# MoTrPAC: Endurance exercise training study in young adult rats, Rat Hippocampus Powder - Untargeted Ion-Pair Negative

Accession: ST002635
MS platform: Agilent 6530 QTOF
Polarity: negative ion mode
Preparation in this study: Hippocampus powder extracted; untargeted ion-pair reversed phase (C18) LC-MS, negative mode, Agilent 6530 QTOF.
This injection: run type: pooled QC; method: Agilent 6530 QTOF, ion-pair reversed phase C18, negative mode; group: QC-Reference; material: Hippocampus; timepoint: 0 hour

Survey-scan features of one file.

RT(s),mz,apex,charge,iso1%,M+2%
308,381.008,1.2e3,-,-,-
308,533.953,1.1e3,-,-,-
310,497.981,1.2e3,-,-,-
312,529.924,1.8e3,-,-,-
312,134.895,1.7e3,-,-,-
312,199.851,1.3e3,-,-,-
313,576.939,1.5e3,-,-,-
313,447.061,1.3e3,-,-,-
313,480.882,1.0e3,-,-,-
314,425.081,4.7e3,1,27,-
315,365.919,2.3e3,-,-,-
315,531.920,1.2e3,-,-,-
315,232.975,1.1e3,-,-,-
315,573.968,1.1e3,-,-,-
315,117.929,1.0e3,-,-,-
316,347.946,1.2e3,-,-,-
316,574.939,1.0e3,-,-,-
316,622.901,1.0e3,-,-,-
317,456.998,1.2e3,-,-,-
317,704.910,1.1e3,-,-,-
319,593.950,1.1e3,-,-,-
319,693.922,1.1e3,-,-,-
321,498.984,1.6e3,-,-,-
325,333.060,1.6e3,-,-,-
329,527.919,1.1e3,-,-,-
331,748.125,1.5e3,-,-,-
331,447.924,1.4e3,-,-,-
335,273.038,1.6e3,-,-,-
335,362.290,1.4e3,-,-,-
336,433.177,1.1e3,-,-,-
337,201.957,2.3e3,-,-,-
337,485.034,1.8e3,1,36,-
337,251.974,1.2e3,-,-,-
341,730.203,3.5e3,1,45,-
341,748.125,3.5e3,1,41,23
341,701.110,2.4e3,1,38,-
341,995.281,1.3e3,-,-,-
342,324.093,2.2e3,-,-,-
342,973.301,1.5e3,-,-,-
342,615.003,1.1e3,-,-,-
342,514.967,1.1e3,-,-,-
343,511.028,4.3e3,-,-,-
343,326.111,4.2e3,-,-,-
343,382.030,3.9e3,1,26,42
343,266.090,2.1e3,-,-,-
343,380.031,1.8e3,-,-,-
343,496.025,1.8e3,-,-,-
343,554.985,1.6e3,-,-,-
343,481.954,1.6e3,-,-,-
343,475.010,1.5e3,-,-,-
343,464.033,1.3e3,-,-,-
343,644.100,1.2e3,-,-,-
343,406.097,1.1e3,-,-,-
344,586.097,3.3e3,1,37,-
344,521.046,1.8e3,-,-,-
344,399.027,1.8e3,-,-,-
344,533.187,1.8e3,-,-,-
344,173.009,1.6e3,-,-,-
344,493.020,1.6e3,-,-,-
344,589.106,1.5e3,-,-,-
348,365.921,1.2e3,-,-,-
350,161.942,1.1e3,-,-,-
351,102.976,2.2e3,-,-,-
351,234.976,2.1e3,-,-,-
351,99.926,1.7e3,-,-,-
351,100.933,1.1e3,-,-,-
351,115.921,1.1e3,-,-,-
352,130.944,3.9e3,-,-,-
352,191.020,2.2e3,-,-,-
352,132.924,2.0e3,-,-,-
352,87.010,1.0e3,-,-,-
355,632.205,3.5e3,1,25,-
355,245.043,1.8e3,-,-,-
355,308.099,1.3e3,-,-,-
355,209.031,1.1e3,-,-,-
356,730.182,2.8e3,-,-,-
356,746.177,1.5e3,-,-,-
357,298.024,2.7e3,-,-,-
357,196.894,2.5e3,-,-,-
357,582.067,2.1e3,-,-,-
357,800.004,1.6e3,-,-,-
357,680.044,1.4e3,-,-,-
357,314.906,1.2e3,-,-,-
358,390.900,4.6e3,-,-,-
358,78.960,3.7e3,-,-,-
358,744.761,3.0e3,-,-,-
358,532.841,2.7e3,-,-,-
358,346.297,2.6e3,-,-,-
358,526.824,2.2e3,-,-,-
358,630.817,2.2e3,-,-,-
358,624.800,2.0e3,-,-,-
358,412.882,1.7e3,-,-,-
358,618.163,1.5e3,-,-,-
358,836.096,1.4e3,-,-,-
358,762.732,1.3e3,-,-,-
358,216.928,1.1e3,-,-,-
360,750.775,2.1e3,-,-,-
360,864.718,1.6e3,-,-,-
360,646.782,1.5e3,-,-,-
360,766.741,1.1e3,-,-,-
